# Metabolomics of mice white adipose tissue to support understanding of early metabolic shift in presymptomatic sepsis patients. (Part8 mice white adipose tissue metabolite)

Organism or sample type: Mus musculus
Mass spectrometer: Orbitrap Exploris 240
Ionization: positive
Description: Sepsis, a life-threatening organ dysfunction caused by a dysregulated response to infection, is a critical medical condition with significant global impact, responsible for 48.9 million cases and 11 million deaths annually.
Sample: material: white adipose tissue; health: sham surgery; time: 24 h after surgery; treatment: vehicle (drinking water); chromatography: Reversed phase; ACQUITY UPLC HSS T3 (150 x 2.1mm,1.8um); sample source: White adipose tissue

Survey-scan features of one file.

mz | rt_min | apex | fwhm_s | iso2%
608.297 | 6.65 | 2.4e5 | 3 | -
699.393 | 6.65 | 1.6e5 | 5 | -
356.161 | 6.65 | 1.5e5 | 2 | -
598.657 | 6.66 | 8.2e5 | 3 | -
642.372 | 6.66 | 5.6e5 | 3 | -
665.021 | 6.66 | 5.2e5 | 3 | -
395.227 | 6.66 | 4.7e5 | 3 | -
318.202 | 6.66 | 3.9e5 | 3 | -
738.719 | 6.66 | 3.8e5 | 3 | -
338.205 | 6.66 | 3.4e5 | 5 | -
635.350 | 6.66 | 2.8e5 | 3 | -
675.387 | 6.66 | 1.3e5 | 3 | -
534.312 | 6.67 | 8.7e5 | 3 | -
691.800 | 6.67 | 7.4e5 | 3 | -
207.057 | 6.67 | 7.1e5 | 3 | -
584.304 | 6.67 | 7.1e5 | 3 | -
316.223 | 6.67 | 7.1e5 | 6 | -
595.959 | 6.67 | 4.4e5 | 3 | -
697.375 | 6.67 | 3.9e5 | 3 | -
346.197 | 6.67 | 3.0e5 | 3 | -
503.961 | 6.67 | 2.8e5 | 3 | -
692.404 | 6.67 | 2.7e5 | 2 | -
179.063 | 6.67 | 2.6e5 | 4 | -
209.054 | 6.67 | 2.6e5 | 3 | -
576.669 | 6.67 | 2.4e5 | 3 | -
84.960 | 6.67 | 2.3e5 | 94 | -
198.160 | 6.67 | 2.1e5 | 3 | -
876.452 | 6.67 | 2.0e5 | 4 | -
444.254 | 6.67 | 1.9e5 | 3 | -
199.126 | 6.67 | 1.7e5 | 17 | -
354.285 | 6.67 | 1.5e5 | 327 | -
203.139 | 6.67 | 1.4e5 | 3 | -
186.112 | 6.67 | 1.3e5 | 4 | -
102.128 | 6.67 | 9.9e4 | 39 | -
83.060 | 6.67 | 9.0e4 | 70 | -
685.907 | 6.68 | 8.9e5 | 3 | -
715.924 | 6.68 | 6.8e5 | 3 | -
477.618 | 6.68 | 3.7e5 | 3 | -
654.588 | 6.68 | 2.8e5 | 3 | -
416.249 | 6.68 | 2.6e5 | 3 | -
757.384 | 6.68 | 1.9e5 | 4 | -
601.356 | 6.68 | 1.8e5 | 5 | -
163.133 | 6.68 | 1.5e5 | 129 | -
724.966 | 6.68 | 1.4e5 | 5 | -
253.116 | 6.68 | 1.3e5 | 3 | -
487.288 | 6.68 | 1.3e5 | 4 | -
466.272 | 6.68 | 1.3e5 | 3 | -
267.168 | 6.69 | 9.5e5 | 3 | -
711.926 | 6.69 | 7.4e5 | 3 | -
86.096 | 6.69 | 5.9e5 | 3 | -
624.970 | 6.69 | 5.7e5 | 5 | -
202.086 | 6.69 | 5.2e5 | 3 | -
219.113 | 6.69 | 5.0e5 | 3 | -
700.389 | 6.69 | 3.9e5 | 3 | -
872.448 | 6.69 | 3.8e5 | 3 | -
906.958 | 6.69 | 3.3e5 | 3 | -
654.840 | 6.69 | 3.3e5 | 3 | -
239.137 | 6.69 | 3.2e5 | 4 | -
375.130 | 6.69 | 3.1e5 | 3 | -
267.134 | 6.69 | 3.1e5 | 2 | -
263.139 | 6.69 | 2.8e5 | 3 | -
906.707 | 6.69 | 2.8e5 | 3 | -
146.118 | 6.69 | 2.7e5 | 4 | -
483.647 | 6.69 | 2.2e5 | 7 | -
757.136 | 6.69 | 1.5e5 | 4 | -
381.212 | 6.69 | 8.8e4 | 7 | -
297.127 | 6.70 | 9.3e5 | 3 | -
224.084 | 6.70 | 8.9e5 | 3 | -
674.052 | 6.70 | 4.5e5 | 3 | -
332.218 | 6.70 | 4.3e5 | 3 | -
267.180 | 6.70 | 4.0e5 | 6 | -
336.138 | 6.70 | 3.9e5 | 3 | -
556.796 | 6.70 | 3.8e5 | 3 | -
358.244 | 6.70 | 3.7e5 | 5 | -
326.179 | 6.70 | 3.3e5 | 2 | -
681.362 | 6.70 | 2.8e5 | 3 | -
143.107 | 6.70 | 2.7e5 | 21 | -
243.170 | 6.70 | 2.0e5 | 4 | -
165.091 | 6.70 | 2.0e5 | 8 | -
651.351 | 6.70 | 1.8e5 | 4 | -
725.967 | 6.70 | 1.3e5 | 3 | -
120.102 | 6.70 | 8.8e4 | 74 | -
412.210 | 6.72 | 7.5e5 | 3 | -
73.065 | 6.72 | 3.8e5 | 6 | -
275.160 | 6.72 | 2.9e5 | 3 | -
185.117 | 6.72 | 2.4e5 | 7 | -
732.746 | 6.72 | 9.7e4 | 5 | -
275.113 | 6.73 | 8.6e5 | 6 | -
617.333 | 6.73 | 7.7e5 | 3 | -
247.165 | 6.73 | 5.7e5 | 3 | -
594.877 | 6.73 | 3.5e5 | 3 | -
687.406 | 6.73 | 3.2e5 | 5 | -
393.755 | 6.73 | 2.6e5 | 3 | -
674.007 | 6.73 | 2.2e5 | 5 | -
129.091 | 6.73 | 1.5e5 | 4 | -
654.058 | 6.73 | 1.4e5 | 3 | -
81.070 | 6.73 | 9.2e4 | 11 | -
83.085 | 6.73 | 8.9e4 | 3 | -
357.215 | 6.74 | 9.8e5 | 3 | -
240.181 | 6.74 | 7.8e5 | 3 | -
186.149 | 6.74 | 6.5e5 | 3 | -
713.423 | 6.74 | 5.1e5 | 5 | -
578.339 | 6.74 | 4.3e5 | 3 | -
223.154 | 6.74 | 3.3e5 | 3 | -
306.191 | 6.74 | 3.3e5 | 3 | -
407.265 | 6.74 | 1.8e5 | 3 | -
699.885 | 6.74 | 1.3e5 | 4 | -
263.142 | 6.75 | 1.0e6 | 3 | -
514.793 | 6.75 | 5.7e5 | 3 | -
340.260 | 6.75 | 5.4e5 | 3 | -
206.154 | 6.75 | 4.2e5 | 3 | -
123.117 | 6.75 | 3.9e5 | 3 | -
336.192 | 6.75 | 3.2e5 | 3 | -
525.299 | 6.75 | 3.2e5 | 3 | -
107.085 | 6.75 | 3.0e5 | 5 | -
209.115 | 6.75 | 1.7e5 | 5 | -
366.202 | 6.75 | 1.6e5 | 4 | -
627.314 | 6.75 | 1.6e5 | 3 | -
169.122 | 6.75 | 1.5e5 | 4 | -
117.055 | 6.75 | 1.1e5 | 7 | -
518.291 | 6.76 | 9.7e5 | 3 | -
613.296 | 6.76 | 7.7e5 | 3 | -
251.139 | 6.76 | 7.0e5 | 3 | -
310.150 | 6.76 | 3.3e5 | 5 | -
707.913 | 6.76 | 2.7e5 | 3 | -
685.792 | 6.76 | 2.7e5 | 3 | -
646.367 | 6.76 | 2.3e5 | 3 | -
132.102 | 6.76 | 1.8e5 | 5 | -
460.276 | 6.76 | 1.8e5 | 3 | -
405.215 | 6.76 | 1.6e5 | 3 | -
707.817 | 6.76 | 1.3e5 | 7 | -
180.102 | 6.76 | 1.2e5 | 5 | -
315.105 | 6.77 | 4.4e5 | 6 | -
580.825 | 6.77 | 4.0e5 | 3 | -
233.102 | 6.77 | 3.9e5 | 5 | -
362.208 | 6.77 | 3.4e5 | 3 | -
86.096 | 6.77 | 3.1e5 | 4 | -
435.271 | 6.77 | 2.9e5 | 6 | -
187.096 | 6.77 | 2.8e5 | 3 | -
685.852 | 6.77 | 2.6e5 | 3 | -
708.041 | 6.77 | 2.3e5 | 2 | -
625.032 | 6.77 | 1.9e5 | 4 | -
346.324 | 6.78 | 3.9e5 | 3 | -
522.969 | 6.78 | 3.7e5 | 2 | -
622.365 | 6.78 | 2.7e5 | 3 | -
117.091 | 6.78 | 2.3e5 | 7 | -
293.123 | 6.78 | 2.0e5 | 4 | -
827.476 | 6.78 | 1.7e5 | 4 | -
530.330 | 6.79 | 1.0e6 | 3 | -
550.820 | 6.79 | 6.1e5 | 3 | -
572.815 | 6.79 | 5.6e5 | 3 | -
689.662 | 6.79 | 5.4e5 | 3 | -
193.143 | 6.79 | 5.4e5 | 6 | -
689.912 | 6.79 | 3.4e5 | 3 | -
215.125 | 6.79 | 3.1e5 | 5 | -
522.304 | 6.79 | 2.6e5 | 2 | -
708.011 | 6.79 | 1.9e5 | 7 | -
748.897 | 6.79 | 1.7e5 | 3 | -
731.407 | 6.79 | 1.6e5 | 7 | -
690.162 | 6.79 | 1.4e5 | 3 | -
635.391 | 6.79 | 1.3e5 | 3 | -
227.128 | 6.79 | 9.5e4 | 11 | -
423.258 | 6.80 | 5.9e5 | 3 | -
271.108 | 6.80 | 3.7e5 | 3 | -
352.221 | 6.80 | 3.5e5 | 3 | -
316.187 | 6.80 | 3.5e5 | 3 | -
311.207 | 6.80 | 1.8e5 | 3 | -
328.233 | 6.80 | 1.7e5 | 3 | -
771.242 | 6.80 | 1.3e5 | 3 | -
834.622 | 6.80 | 1.3e5 | 4 | -
318.181 | 6.82 | 6.0e5 | 3 | -
277.158 | 6.82 | 5.9e5 | 3 | -
406.753 | 6.82 | 5.2e5 | 3 | -
188.093 | 6.82 | 1.6e5 | 3 | -
199.097 | 6.82 | 1.3e5 | 5 | -
389.218 | 6.83 | 4.5e5 | 3 | -
433.245 | 6.83 | 4.4e5 | 3 | -
428.797 | 6.83 | 4.2e5 | 2 | -
143.070 | 6.83 | 4.2e5 | 3 | -
423.229 | 6.83 | 3.6e5 | 3 | -
455.227 | 6.83 | 1.8e5 | 3 | -
892.227 | 6.83 | 1.5e5 | 3 | -
316.223 | 6.84 | 8.2e5 | 3 | -
188.128 | 6.84 | 8.0e5 | 3 | -
696.595 | 6.84 | 5.2e5 | 2 | -
696.796 | 6.84 | 4.1e5 | 3 | -
338.205 | 6.84 | 3.7e5 | 3 | -
152.107 | 6.84 | 3.2e5 | 3 | -
125.096 | 6.84 | 3.0e5 | 17 | -
304.696 | 6.84 | 2.8e5 | 3 | -
202.144 | 6.84 | 2.7e5 | 3 | -
185.128 | 6.84 | 2.5e5 | 3 | -
135.080 | 6.84 | 2.2e5 | 3 | -
580.998 | 6.84 | 2.1e5 | 3 | -
142.123 | 6.84 | 2.1e5 | 3 | -
498.832 | 6.84 | 1.9e5 | 3 | -
697.197 | 6.84 | 1.6e5 | 3 | -
718.896 | 6.84 | 1.5e5 | 3 | -
417.271 | 6.84 | 1.4e5 | 3 | -
707.089 | 6.84 | 1.1e5 | 3 | -
